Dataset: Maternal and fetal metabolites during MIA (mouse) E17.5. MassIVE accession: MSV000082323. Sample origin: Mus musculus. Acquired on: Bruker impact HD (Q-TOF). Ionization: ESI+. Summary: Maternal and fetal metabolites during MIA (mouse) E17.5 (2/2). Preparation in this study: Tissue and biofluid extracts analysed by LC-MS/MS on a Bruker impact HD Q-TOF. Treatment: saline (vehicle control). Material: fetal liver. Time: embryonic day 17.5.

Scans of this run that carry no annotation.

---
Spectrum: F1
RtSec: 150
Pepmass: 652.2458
MZ: [136.064, 166.084, 264.125, 292.121, 310.130, 311.136, 472.176, 634.241, 635.229, 652.253]
intensity: [155, 167, 142, 343, 1000, 273, 318, 785, 260, 791]

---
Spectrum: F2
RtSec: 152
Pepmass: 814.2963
MZ: [274.109, 292.117, 293.122, 310.129, 311.134, 472.179, 473.183, 796.292, 797.290, 814.294]
intensity: [151, 290, 131, 1000, 189, 320, 134, 285, 136, 804]

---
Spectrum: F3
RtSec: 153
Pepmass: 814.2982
MZ: [145.051, 292.119, 292.944, 310.132, 467.019, 472.193, 670.726, 796.281, 797.298, 814.295]
intensity: [249, 524, 188, 786, 162, 397, 197, 288, 201, 1000]

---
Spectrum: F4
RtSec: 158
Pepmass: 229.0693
MZ: [85.027, 86.097, 123.942, 131.067, 153.049, 172.085, 175.043, 186.928, 225.055, 229.069]
intensity: [124, 189, 100, 76, 89, 100, 86, 117, 86, 1000]

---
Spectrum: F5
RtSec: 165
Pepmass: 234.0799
MZ: [76.020, 103.017, 104.992, 130.073, 145.027, 156.048, 189.156, 193.043, 198.188, 234.082]
intensity: [131, 231, 172, 339, 127, 326, 118, 122, 131, 1000]

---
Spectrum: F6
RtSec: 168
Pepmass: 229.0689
MZ: [129.025, 156.077, 158.997, 161.132, 181.975, 184.132, 207.961, 209.054, 215.042, 229.070]
intensity: [56, 107, 80, 80, 68, 95, 62, 190, 68, 1000]

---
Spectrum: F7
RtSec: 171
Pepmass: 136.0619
MZ: [124.025, 133.979, 136.061]
intensity: [41, 101, 1000]

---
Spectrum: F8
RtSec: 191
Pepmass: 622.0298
MZ: [212.910, 289.946, 331.957, 391.985, 393.970, 477.989, 540.005, 558.006, 619.816, 622.027]
intensity: [31, 27, 35, 33, 59, 48, 124, 33, 27, 1000]

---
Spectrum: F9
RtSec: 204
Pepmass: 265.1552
MZ: [85.030, 121.083, 127.019, 131.053, 168.106, 177.057, 207.063, 217.071, 237.047, 254.981]
intensity: [1000, 386, 421, 254, 254, 254, 605, 693, 272, 237]

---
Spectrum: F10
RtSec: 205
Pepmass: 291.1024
MZ: [85.027, 88.039, 148.008, 156.048, 170.084, 184.045, 188.091, 242.052, 273.089, 291.102]
intensity: [118, 70, 75, 380, 72, 348, 172, 97, 95, 1000]

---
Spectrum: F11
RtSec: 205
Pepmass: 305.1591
MZ: [105.069, 175.996, 178.049, 182.042, 223.150, 230.065, 262.007, 276.083, 280.100, 305.158]
intensity: [95, 108, 111, 138, 105, 98, 108, 108, 95, 1000]

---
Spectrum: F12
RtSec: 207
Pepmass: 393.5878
MZ: [136.062, 137.068, 172.083, 198.061, 226.093, 232.086, 243.089, 348.072, 380.706, 385.235]
intensity: [1000, 110, 64, 61, 65, 64, 129, 406, 68, 92]

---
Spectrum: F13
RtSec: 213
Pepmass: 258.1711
MZ: [85.027, 130.999, 134.064, 149.010, 173.150, 184.990, 199.095, 223.052, 241.059, 258.171]
intensity: [294, 133, 111, 161, 95, 247, 168, 294, 171, 1000]

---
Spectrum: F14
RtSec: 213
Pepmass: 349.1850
MZ: [84.046, 89.057, 139.079, 145.029, 162.097, 177.124, 259.020, 287.022, 323.142, 349.185]
intensity: [65, 70, 65, 65, 75, 103, 83, 78, 108, 1000]

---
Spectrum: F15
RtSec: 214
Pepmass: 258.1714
MZ: [85.027, 149.011, 167.029, 180.063, 184.988, 194.952, 203.002, 223.046, 241.104, 258.171]
intensity: [245, 91, 104, 161, 191, 104, 134, 245, 131, 1000]

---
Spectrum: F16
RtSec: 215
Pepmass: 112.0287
MZ: [88.021, 90.016, 93.021, 97.019, 102.956, 112.029]
intensity: [91, 91, 295, 117, 65, 1000]

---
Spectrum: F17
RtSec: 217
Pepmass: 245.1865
MZ: [83.047, 86.096, 132.098, 163.043, 167.024, 168.078, 192.052, 198.118, 230.136, 245.190]
intensity: [115, 231, 264, 130, 125, 120, 120, 236, 115, 1000]

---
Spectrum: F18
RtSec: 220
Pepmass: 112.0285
MZ: [75.044, 79.017, 84.014, 93.018, 97.028, 98.989, 99.018, 108.025, 112.028]
intensity: [60, 136, 193, 163, 80, 126, 90, 80, 1000]

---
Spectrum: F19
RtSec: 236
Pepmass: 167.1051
MZ: [84.956, 102.970, 125.980, 143.993, 146.048, 149.017, 156.057, 162.007, 162.088, 167.105]
intensity: [70, 96, 108, 81, 70, 255, 116, 93, 162, 1000]

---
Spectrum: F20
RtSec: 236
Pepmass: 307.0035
MZ: [111.919, 122.028, 167.951, 208.993, 227.073, 233.063, 242.123, 280.100, 305.250, 307.000]
intensity: [139, 172, 134, 126, 156, 160, 181, 147, 185, 1000]

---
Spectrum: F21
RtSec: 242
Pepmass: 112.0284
MZ: [75.011, 79.020, 80.029, 83.993, 84.015, 90.015, 93.021, 97.002, 99.021, 112.028]
intensity: [60, 75, 44, 62, 77, 50, 520, 71, 142, 1000]

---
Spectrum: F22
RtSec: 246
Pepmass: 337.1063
MZ: [84.042, 95.086, 121.099, 132.947, 133.017, 190.052, 199.858, 263.006, 290.082, 337.105]
intensity: [68, 70, 98, 95, 80, 70, 75, 120, 82, 1000]

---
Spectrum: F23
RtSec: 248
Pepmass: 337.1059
MZ: [96.076, 111.116, 157.121, 158.026, 166.094, 167.044, 179.049, 229.992, 230.147, 337.106]
intensity: [52, 61, 69, 50, 59, 59, 114, 57, 54, 1000]

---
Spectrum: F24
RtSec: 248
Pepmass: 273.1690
MZ: [128.988, 157.968, 179.986, 190.090, 191.953, 193.012, 218.962, 228.965, 246.993, 273.167]
intensity: [134, 107, 97, 93, 102, 139, 93, 102, 148, 1000]

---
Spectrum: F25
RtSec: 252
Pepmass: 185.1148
MZ: [75.026, 86.052, 98.969, 140.922, 144.996, 159.968, 163.107, 163.119, 181.124, 185.114]
intensity: [145, 85, 115, 77, 94, 81, 68, 85, 103, 1000]

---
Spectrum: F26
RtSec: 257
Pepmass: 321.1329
MZ: [176.022, 227.001, 231.057, 246.994, 267.874, 301.122, 308.023, 319.119, 319.171, 321.132]
intensity: [87, 78, 78, 163, 80, 80, 87, 87, 94, 1000]

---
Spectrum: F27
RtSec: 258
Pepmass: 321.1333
MZ: [131.000, 146.099, 153.021, 175.041, 227.926, 232.866, 246.993, 249.006, 263.970, 321.130]
intensity: [159, 146, 119, 133, 128, 119, 243, 124, 164, 1000]

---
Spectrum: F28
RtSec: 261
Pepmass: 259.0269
MZ: [132.015, 143.110, 149.013, 166.981, 184.995, 214.055, 217.063, 223.051, 224.061, 259.025]
intensity: [137, 103, 399, 194, 357, 122, 103, 1000, 156, 445]

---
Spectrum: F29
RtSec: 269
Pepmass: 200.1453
MZ: [98.030, 107.084, 112.030, 119.019, 128.012, 164.051, 170.100, 171.089, 172.973, 200.145]
intensity: [72, 88, 88, 93, 88, 82, 157, 72, 67, 1000]

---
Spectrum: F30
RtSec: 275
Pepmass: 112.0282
MZ: [75.010, 84.017, 93.019, 99.869, 102.026, 112.028]
intensity: [74, 86, 363, 36, 81, 1000]

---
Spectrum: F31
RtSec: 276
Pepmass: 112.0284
MZ: [84.016, 88.021, 93.020, 97.033, 99.021, 100.034, 100.993, 102.028, 112.027]
intensity: [90, 88, 429, 113, 141, 90, 93, 93, 1000]

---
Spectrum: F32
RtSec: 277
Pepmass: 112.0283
MZ: [84.014, 88.024, 90.011, 93.021, 97.026, 99.021, 106.031, 112.027]
intensity: [155, 120, 151, 279, 194, 147, 89, 1000]

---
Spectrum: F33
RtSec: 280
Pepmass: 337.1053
MZ: [152.038, 198.106, 234.026, 244.974, 261.001, 279.003, 281.015, 293.005, 335.173, 337.104]
intensity: [81, 90, 87, 93, 87, 76, 96, 79, 84, 1000]

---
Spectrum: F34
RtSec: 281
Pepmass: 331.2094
MZ: [122.025, 149.061, 173.974, 205.050, 223.051, 223.909, 234.167, 256.027, 329.195, 331.211]
intensity: [54, 220, 79, 65, 52, 128, 68, 52, 245, 1000]

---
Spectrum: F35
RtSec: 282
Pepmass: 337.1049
MZ: [86.120, 131.001, 151.018, 195.019, 196.048, 248.003, 248.984, 255.088, 269.078, 337.106]
intensity: [42, 53, 54, 100, 58, 51, 84, 62, 43, 1000]

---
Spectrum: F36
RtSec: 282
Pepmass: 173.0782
MZ: [113.019, 131.973, 132.009, 143.998, 144.101, 150.012, 154.037, 173.078]
intensity: [171, 86, 81, 124, 133, 505, 52, 1000]

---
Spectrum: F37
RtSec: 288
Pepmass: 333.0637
MZ: [105.034, 149.060, 169.028, 195.104, 220.000, 269.007, 313.168, 317.100, 331.198, 333.063]
intensity: [167, 340, 76, 84, 107, 69, 138, 69, 78, 1000]

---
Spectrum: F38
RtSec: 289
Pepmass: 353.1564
MZ: [127.038, 149.010, 165.131, 173.018, 184.992, 260.958, 311.082, 351.034, 351.240, 353.159]
intensity: [134, 125, 113, 113, 368, 121, 134, 130, 125, 1000]

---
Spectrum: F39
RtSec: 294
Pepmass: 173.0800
MZ: [84.957, 107.948, 131.002, 139.988, 149.940, 150.015, 151.941, 167.931, 173.082]
intensity: [209, 67, 83, 71, 55, 1000, 83, 107, 360]

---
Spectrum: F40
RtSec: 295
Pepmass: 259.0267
MZ: [131.002, 149.012, 166.966, 167.024, 184.989, 186.989, 203.002, 205.057, 214.048, 223.049]
intensity: [480, 302, 159, 337, 639, 254, 278, 127, 234, 1000]

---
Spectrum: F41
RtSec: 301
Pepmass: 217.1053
MZ: [149.009, 175.124, 176.045, 177.005, 193.004, 195.021, 204.057, 209.046, 211.141, 217.105]
intensity: [140, 105, 210, 144, 214, 197, 118, 105, 122, 1000]

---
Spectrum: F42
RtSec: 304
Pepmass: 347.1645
MZ: [116.015, 135.079, 137.098, 212.113, 213.113, 244.135, 244.154, 290.002, 308.096, 347.163]
intensity: [117, 77, 81, 77, 89, 79, 95, 83, 85, 1000]

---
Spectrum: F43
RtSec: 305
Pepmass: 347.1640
MZ: [149.015, 154.128, 200.014, 215.962, 244.135, 244.175, 293.990, 308.217, 312.958, 347.165]
intensity: [135, 167, 191, 147, 466, 131, 131, 135, 139, 1000]

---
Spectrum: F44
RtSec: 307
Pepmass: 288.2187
MZ: [85.027, 86.032, 139.006, 222.045, 253.088, 259.067, 259.979, 266.023, 281.004, 288.221]
intensity: [336, 128, 102, 102, 119, 106, 123, 174, 136, 1000]

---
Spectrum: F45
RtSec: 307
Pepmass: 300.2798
MZ: [140.143, 152.113, 173.004, 175.036, 191.066, 209.148, 231.117, 235.174, 275.259, 300.281]
intensity: [304, 207, 157, 226, 161, 212, 166, 221, 240, 1000]

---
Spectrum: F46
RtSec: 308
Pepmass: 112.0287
MZ: [93.021, 93.071, 97.028, 99.007, 99.021, 112.028]
intensity: [538, 57, 109, 103, 94, 1000]

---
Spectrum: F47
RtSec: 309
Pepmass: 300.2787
MZ: [149.990, 153.061, 200.028, 212.144, 229.080, 235.165, 255.016, 269.128, 287.321, 300.283]
intensity: [92, 99, 116, 95, 92, 102, 122, 92, 95, 1000]

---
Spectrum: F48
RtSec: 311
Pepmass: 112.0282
MZ: [84.015, 90.013, 93.019, 99.019, 106.029, 112.027]
intensity: [96, 107, 298, 320, 96, 1000]

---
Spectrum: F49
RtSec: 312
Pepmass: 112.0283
MZ: [75.010, 84.015, 87.003, 88.021, 93.021, 99.021, 112.028]
intensity: [99, 63, 63, 25, 402, 79, 1000]

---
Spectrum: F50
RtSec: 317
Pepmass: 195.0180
MZ: [131.003, 135.043, 141.092, 149.009, 149.023, 164.055, 168.091, 172.068, 190.980, 193.021]
intensity: [298, 544, 456, 403, 439, 491, 579, 386, 333, 1000]

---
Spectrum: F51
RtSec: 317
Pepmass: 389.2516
MZ: [193.996, 207.100, 230.988, 273.155, 296.959, 297.975, 305.011, 323.060, 387.234, 389.252]
intensity: [79, 74, 90, 92, 74, 87, 87, 97, 436, 1000]

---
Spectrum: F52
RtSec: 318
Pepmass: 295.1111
MZ: [131.002, 135.007, 135.115, 146.095, 175.060, 192.081, 234.131, 257.144, 261.095, 295.111]
intensity: [142, 169, 155, 233, 123, 288, 155, 146, 119, 1000]

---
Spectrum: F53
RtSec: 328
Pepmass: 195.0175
MZ: [112.990, 131.001, 135.042, 147.020, 149.009, 151.095, 155.045, 158.012, 167.048, 177.107]
intensity: [235, 441, 1000, 314, 588, 274, 343, 235, 255, 265]

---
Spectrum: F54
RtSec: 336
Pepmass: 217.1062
MZ: [113.029, 117.047, 131.006, 135.045, 173.087, 174.062, 176.024, 185.890, 199.134, 217.107]
intensity: [121, 91, 222, 126, 101, 157, 136, 116, 126, 1000]

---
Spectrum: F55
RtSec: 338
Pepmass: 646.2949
MZ: [500.211, 518.227, 536.229, 537.245, 554.247, 555.246, 556.244, 572.256, 573.270, 644.004]
intensity: [75, 74, 63, 48, 1000, 258, 87, 105, 42, 52]

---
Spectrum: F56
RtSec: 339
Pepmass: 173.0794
MZ: [84.961, 102.940, 115.036, 126.026, 130.039, 131.931, 132.005, 150.015, 154.967, 173.079]
intensity: [91, 69, 126, 110, 57, 104, 278, 1000, 91, 793]

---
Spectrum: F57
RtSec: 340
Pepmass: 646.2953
MZ: [500.211, 518.221, 536.239, 554.150, 554.247, 555.195, 555.250, 556.249, 572.250, 646.293]
intensity: [46, 60, 102, 30, 1000, 30, 369, 69, 135, 46]

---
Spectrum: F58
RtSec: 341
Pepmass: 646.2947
MZ: [399.167, 500.215, 536.236, 554.189, 554.247, 555.210, 555.251, 556.253, 572.259, 646.288]
intensity: [49, 110, 83, 52, 1000, 43, 118, 54, 45, 64]

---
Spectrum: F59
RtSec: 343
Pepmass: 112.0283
MZ: [84.012, 88.003, 90.015, 93.002, 93.022, 99.021, 112.028]
intensity: [43, 61, 83, 75, 187, 51, 1000]

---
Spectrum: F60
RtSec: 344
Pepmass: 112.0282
MZ: [75.012, 84.018, 84.083, 88.026, 90.012, 93.020, 99.019, 107.015, 112.029]
intensity: [61, 125, 37, 55, 43, 343, 95, 57, 1000]

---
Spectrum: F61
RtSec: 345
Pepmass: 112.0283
MZ: [79.018, 84.015, 89.006, 93.021, 99.021, 100.998, 110.013, 112.029]
intensity: [46, 109, 36, 376, 235, 61, 37, 1000]

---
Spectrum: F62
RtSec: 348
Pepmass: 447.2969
MZ: [123.072, 140.058, 150.111, 348.890, 353.005, 353.992, 417.968, 445.230, 445.276, 447.293]
intensity: [75, 72, 83, 80, 69, 109, 80, 69, 147, 1000]

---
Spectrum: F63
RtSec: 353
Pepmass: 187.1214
MZ: [135.002, 145.049, 163.115, 164.113, 165.075, 168.973, 181.128, 181.952, 183.018, 187.121]
intensity: [102, 65, 127, 74, 80, 62, 52, 145, 71, 1000]

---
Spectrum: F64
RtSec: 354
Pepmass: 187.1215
MZ: [112.029, 114.000, 141.055, 163.114, 164.010, 164.063, 165.074, 181.129, 181.953, 187.124]
intensity: [174, 145, 141, 228, 125, 241, 241, 137, 249, 1000]

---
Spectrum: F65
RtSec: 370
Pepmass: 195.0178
MZ: [91.057, 133.868, 135.042, 149.946, 151.109, 164.977, 167.030, 171.008, 176.109, 177.091]
intensity: [366, 475, 1000, 366, 390, 244, 366, 317, 366, 415]

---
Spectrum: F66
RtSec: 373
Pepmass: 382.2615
MZ: [81.072, 184.994, 216.010, 232.120, 234.128, 261.983, 280.043, 348.102, 361.020, 382.258]
intensity: [93, 96, 124, 574, 165, 148, 110, 117, 151, 1000]

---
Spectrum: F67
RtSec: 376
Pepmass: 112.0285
MZ: [88.022, 89.966, 93.022, 97.029, 99.021, 109.042, 112.029]
intensity: [53, 50, 151, 38, 47, 74, 1000]

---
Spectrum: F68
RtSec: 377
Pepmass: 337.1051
MZ: [181.956, 190.960, 191.928, 219.060, 251.251, 275.028, 289.036, 293.111, 335.218, 337.106]
intensity: [84, 114, 81, 81, 90, 135, 78, 87, 81, 1000]

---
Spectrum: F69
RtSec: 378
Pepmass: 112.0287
MZ: [84.015, 88.003, 88.953, 93.019, 96.026, 97.018, 99.020, 100.992, 106.037, 112.028]
intensity: [86, 78, 38, 261, 99, 106, 104, 84, 81, 1000]

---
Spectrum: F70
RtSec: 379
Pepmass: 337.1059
MZ: [135.118, 141.130, 169.017, 189.034, 207.215, 224.970, 276.023, 279.094, 335.132, 337.105]
intensity: [66, 66, 95, 91, 112, 70, 72, 122, 64, 1000]

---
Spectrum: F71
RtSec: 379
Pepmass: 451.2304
MZ: [172.068, 190.838, 202.942, 287.000, 302.194, 320.956, 387.217, 395.167, 406.030, 451.229]
intensity: [69, 54, 86, 103, 86, 73, 82, 67, 54, 1000]

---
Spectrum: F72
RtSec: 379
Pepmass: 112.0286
MZ: [83.890, 84.014, 88.023, 90.015, 93.020, 93.079, 97.027, 99.001, 99.021, 112.028]
intensity: [59, 63, 45, 106, 284, 38, 51, 35, 103, 1000]

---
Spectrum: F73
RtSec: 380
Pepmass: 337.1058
MZ: [111.992, 191.066, 210.987, 217.990, 263.009, 263.978, 280.981, 312.120, 314.178, 337.108]
intensity: [112, 73, 82, 87, 76, 87, 76, 82, 78, 1000]

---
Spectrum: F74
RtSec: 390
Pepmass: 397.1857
MZ: [95.082, 135.116, 169.035, 174.995, 184.955, 200.109, 212.949, 217.011, 297.119, 397.184]
intensity: [118, 118, 131, 107, 111, 121, 104, 118, 107, 1000]

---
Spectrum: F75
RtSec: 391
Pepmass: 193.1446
MZ: [82.066, 83.072, 84.079, 112.028, 120.086, 121.035, 138.130, 148.997, 157.073, 166.078]
intensity: [404, 1000, 296, 444, 137, 363, 337, 193, 189, 156]

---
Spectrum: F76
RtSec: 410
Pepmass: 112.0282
MZ: [82.020, 88.003, 88.020, 93.021, 97.043, 99.019, 100.032, 103.026, 107.007, 112.030]
intensity: [81, 154, 107, 154, 84, 259, 65, 106, 81, 1000]

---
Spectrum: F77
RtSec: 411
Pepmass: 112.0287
MZ: [79.021, 84.015, 93.019, 97.009, 99.021, 106.019, 106.036, 107.014, 109.021, 112.029]
intensity: [78, 145, 289, 54, 174, 76, 65, 45, 54, 1000]

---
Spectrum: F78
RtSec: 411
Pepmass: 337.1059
MZ: [97.996, 151.007, 152.830, 230.971, 263.982, 315.921, 335.103, 335.184, 335.218, 337.106]
intensity: [113, 77, 110, 97, 100, 97, 77, 87, 84, 1000]

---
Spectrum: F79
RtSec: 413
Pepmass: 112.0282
MZ: [75.011, 84.016, 88.025, 93.021, 97.011, 99.022, 112.029]
intensity: [89, 91, 116, 301, 230, 128, 1000]

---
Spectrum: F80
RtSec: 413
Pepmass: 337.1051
MZ: [103.079, 151.007, 207.017, 213.033, 260.997, 264.181, 271.147, 335.166, 335.223, 337.104]
intensity: [66, 73, 80, 70, 80, 66, 70, 68, 80, 1000]

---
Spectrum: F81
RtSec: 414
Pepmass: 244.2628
MZ: [123.079, 131.048, 132.970, 138.135, 149.009, 152.000, 206.992, 221.969, 222.054, 244.266]
intensity: [62, 99, 57, 59, 62, 54, 106, 67, 62, 1000]

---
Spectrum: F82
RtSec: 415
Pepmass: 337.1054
MZ: [104.106, 131.996, 206.972, 264.892, 267.010, 292.975, 300.197, 308.833, 335.154, 337.105]
intensity: [87, 87, 99, 81, 99, 87, 84, 108, 115, 1000]

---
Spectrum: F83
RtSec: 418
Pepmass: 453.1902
MZ: [104.110, 169.028, 184.067, 218.139, 245.234, 288.967, 302.037, 402.927, 407.153, 453.184]
intensity: [112, 105, 105, 102, 105, 115, 139, 132, 159, 1000]

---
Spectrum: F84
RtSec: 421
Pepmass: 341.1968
MZ: [107.049, 147.078, 149.059, 163.114, 164.115, 267.123, 268.132, 285.136, 286.139, 323.189]
intensity: [306, 94, 503, 533, 111, 1000, 164, 719, 86, 461]

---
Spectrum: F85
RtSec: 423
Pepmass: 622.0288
MZ: [147.124, 267.944, 289.946, 349.960, 351.960, 391.976, 477.993, 540.008, 620.342, 622.030]
intensity: [30, 33, 37, 30, 33, 34, 65, 72, 31, 1000]

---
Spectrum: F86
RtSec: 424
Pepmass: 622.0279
MZ: [227.926, 246.923, 269.996, 289.945, 331.957, 351.959, 373.961, 391.973, 540.010, 622.027]
intensity: [37, 40, 38, 50, 37, 31, 48, 39, 44, 1000]

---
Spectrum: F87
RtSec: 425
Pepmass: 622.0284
MZ: [185.028, 273.177, 289.948, 291.947, 413.980, 432.423, 455.990, 475.993, 540.006, 622.028]
intensity: [36, 30, 32, 46, 37, 30, 42, 43, 79, 1000]

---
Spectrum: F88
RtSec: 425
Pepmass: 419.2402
MZ: [119.089, 246.994, 253.080, 269.998, 341.026, 360.953, 401.016, 416.300, 417.233, 419.242]
intensity: [146, 88, 82, 106, 72, 69, 77, 69, 164, 1000]

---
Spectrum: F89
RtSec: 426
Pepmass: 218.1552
MZ: [120.045, 132.971, 160.044, 170.998, 183.023, 195.020, 195.112, 196.025, 200.126, 218.152]
intensity: [193, 120, 129, 125, 120, 213, 141, 108, 125, 1000]

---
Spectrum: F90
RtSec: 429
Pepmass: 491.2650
MZ: [123.012, 284.945, 354.922, 368.130, 379.009, 393.004, 426.135, 427.935, 449.027, 491.263]
intensity: [73, 69, 76, 102, 73, 67, 67, 71, 104, 1000]

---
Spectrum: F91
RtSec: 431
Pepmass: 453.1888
MZ: [135.115, 140.073, 170.991, 334.651, 336.041, 337.097, 409.146, 420.109, 451.339, 453.188]
intensity: [85, 174, 99, 83, 85, 110, 85, 85, 83, 1000]

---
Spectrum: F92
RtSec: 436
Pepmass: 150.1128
MZ: [107.081, 123.023, 150.114]
intensity: [139, 115, 1000]

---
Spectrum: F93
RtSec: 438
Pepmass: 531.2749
MZ: [118.085, 119.086, 120.089, 133.065, 135.080, 263.129, 397.201, 411.177, 437.191, 531.274]
intensity: [57, 1000, 78, 150, 38, 145, 73, 41, 82, 291]

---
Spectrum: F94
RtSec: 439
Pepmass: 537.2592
MZ: [111.046, 119.085, 120.088, 123.056, 135.081, 281.142, 282.142, 415.212, 416.218, 537.251]
intensity: [47, 1000, 107, 877, 230, 141, 53, 783, 174, 50]

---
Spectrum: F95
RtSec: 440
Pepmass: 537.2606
MZ: [119.085, 120.088, 123.056, 124.058, 129.056, 135.080, 147.066, 281.139, 415.212, 416.217]
intensity: [714, 71, 1000, 53, 41, 262, 57, 142, 747, 174]

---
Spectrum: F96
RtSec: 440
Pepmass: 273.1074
MZ: [119.088, 126.026, 135.080, 139.035, 148.041, 169.053, 206.071, 215.080, 245.097, 273.109]
intensity: [274, 387, 533, 682, 274, 211, 1000, 253, 193, 512]

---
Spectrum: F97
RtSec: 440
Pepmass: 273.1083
MZ: [119.086, 126.026, 131.002, 139.033, 148.040, 191.018, 206.072, 236.094, 245.099, 273.107]
intensity: [402, 346, 249, 804, 431, 261, 894, 312, 375, 1000]

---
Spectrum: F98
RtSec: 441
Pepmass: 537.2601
MZ: [119.085, 120.088, 123.028, 123.055, 124.058, 135.081, 281.139, 415.211, 416.215, 417.218]
intensity: [814, 66, 44, 918, 87, 258, 236, 1000, 118, 51]

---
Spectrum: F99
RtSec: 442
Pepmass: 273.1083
MZ: [119.083, 135.084, 139.033, 148.041, 153.086, 206.069, 236.086, 245.095, 254.094, 273.108]
intensity: [351, 270, 383, 892, 212, 1000, 306, 225, 293, 613]

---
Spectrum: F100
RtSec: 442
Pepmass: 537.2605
MZ: [119.085, 120.088, 123.055, 124.060, 129.054, 135.083, 184.077, 281.142, 415.212, 416.218]
intensity: [922, 110, 1000, 67, 99, 313, 166, 112, 860, 139]

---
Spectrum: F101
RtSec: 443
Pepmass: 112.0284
MZ: [75.009, 84.015, 93.018, 96.006, 97.009, 98.006, 99.020, 109.034, 109.890, 112.030]
intensity: [112, 125, 133, 133, 228, 129, 299, 154, 141, 1000]

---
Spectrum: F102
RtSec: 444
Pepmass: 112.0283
MZ: [93.021, 97.009, 99.021, 100.009, 102.009, 103.025, 106.015, 107.014, 112.029]
intensity: [177, 61, 263, 51, 40, 60, 51, 69, 1000]

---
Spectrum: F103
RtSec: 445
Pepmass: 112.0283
MZ: [84.016, 88.023, 91.033, 93.021, 97.009, 98.009, 99.020, 103.024, 106.015, 112.029]
intensity: [105, 93, 41, 191, 69, 53, 172, 37, 30, 1000]

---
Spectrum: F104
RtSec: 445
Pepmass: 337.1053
MZ: [85.098, 125.005, 187.027, 241.016, 254.968, 279.024, 281.170, 309.378, 335.221, 337.106]
intensity: [103, 95, 79, 77, 79, 93, 90, 87, 82, 1000]

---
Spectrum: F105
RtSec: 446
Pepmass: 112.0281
MZ: [83.059, 93.020, 98.006, 99.018, 100.990, 103.020, 108.012, 109.016, 112.029]
intensity: [34, 272, 71, 42, 44, 40, 33, 30, 1000]

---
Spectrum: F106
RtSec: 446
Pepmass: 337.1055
MZ: [204.935, 211.130, 219.007, 220.074, 225.164, 279.200, 300.932, 335.166, 335.336, 337.107]
intensity: [116, 82, 96, 89, 96, 85, 89, 82, 89, 1000]

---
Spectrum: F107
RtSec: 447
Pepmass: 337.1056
MZ: [129.068, 198.997, 238.171, 249.021, 262.982, 270.972, 292.939, 305.729, 335.203, 337.107]
intensity: [97, 97, 100, 82, 87, 74, 76, 74, 84, 1000]

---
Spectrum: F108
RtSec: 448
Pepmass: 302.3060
MZ: [85.104, 143.003, 168.166, 223.078, 228.977, 231.098, 239.970, 249.007, 300.168, 302.309]
intensity: [96, 75, 75, 86, 59, 64, 80, 83, 91, 1000]

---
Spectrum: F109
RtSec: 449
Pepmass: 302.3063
MZ: [99.981, 126.022, 149.957, 203.013, 210.960, 217.045, 220.110, 273.906, 287.206, 302.310]
intensity: [77, 113, 100, 103, 87, 77, 77, 77, 77, 1000]

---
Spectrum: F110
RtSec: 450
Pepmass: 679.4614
MZ: [162.022, 163.022, 250.919, 281.081, 311.009, 361.265, 463.145, 516.692, 590.211, 679.460]
intensity: [38, 47, 35, 35, 51, 37, 42, 42, 37, 1000]

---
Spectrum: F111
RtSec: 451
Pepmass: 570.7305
MZ: [149.012, 165.006, 272.069, 313.282, 489.713, 526.509, 552.734, 553.278, 561.722, 570.731]
intensity: [135, 115, 137, 135, 113, 216, 147, 113, 169, 1000]

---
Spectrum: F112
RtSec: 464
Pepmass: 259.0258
MZ: [131.003, 149.010, 166.982, 184.954, 184.989, 203.128, 205.003, 223.050, 224.056, 257.270]
intensity: [295, 221, 214, 125, 306, 125, 129, 1000, 136, 148]

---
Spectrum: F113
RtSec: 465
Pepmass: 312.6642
MZ: [85.063, 86.059, 106.085, 184.078, 221.022, 239.040, 258.001, 276.146, 296.291, 312.665]
intensity: [431, 500, 637, 824, 382, 363, 382, 1000, 971, 500]

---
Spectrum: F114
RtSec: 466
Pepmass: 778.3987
MZ: [140.074, 152.070, 188.092, 313.274, 314.282, 515.305, 532.306, 533.313, 580.329, 778.394]
intensity: [140, 161, 140, 738, 188, 86, 582, 154, 87, 1000]

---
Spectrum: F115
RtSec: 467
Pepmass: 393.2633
MZ: [130.051, 148.970, 159.090, 222.971, 284.240, 294.984, 348.075, 382.701, 391.252, 393.259]
intensity: [74, 84, 77, 84, 74, 72, 69, 67, 69, 1000]

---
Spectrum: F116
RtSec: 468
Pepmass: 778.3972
MZ: [96.863, 184.073, 313.275, 314.277, 515.299, 532.305, 562.311, 760.381, 761.381, 778.397]
intensity: [194, 189, 1000, 151, 149, 772, 168, 175, 149, 917]

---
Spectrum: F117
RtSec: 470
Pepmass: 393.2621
MZ: [86.095, 184.075, 292.045, 324.049, 335.998, 358.107, 383.707, 391.221, 391.267, 393.262]
intensity: [100, 135, 82, 77, 92, 75, 85, 80, 97, 1000]

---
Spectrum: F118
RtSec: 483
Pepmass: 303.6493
MZ: [104.108, 125.001, 163.021, 167.044, 170.041, 176.908, 184.074, 192.961, 228.964, 240.096]
intensity: [888, 531, 388, 949, 398, 418, 1000, 408, 418, 337]
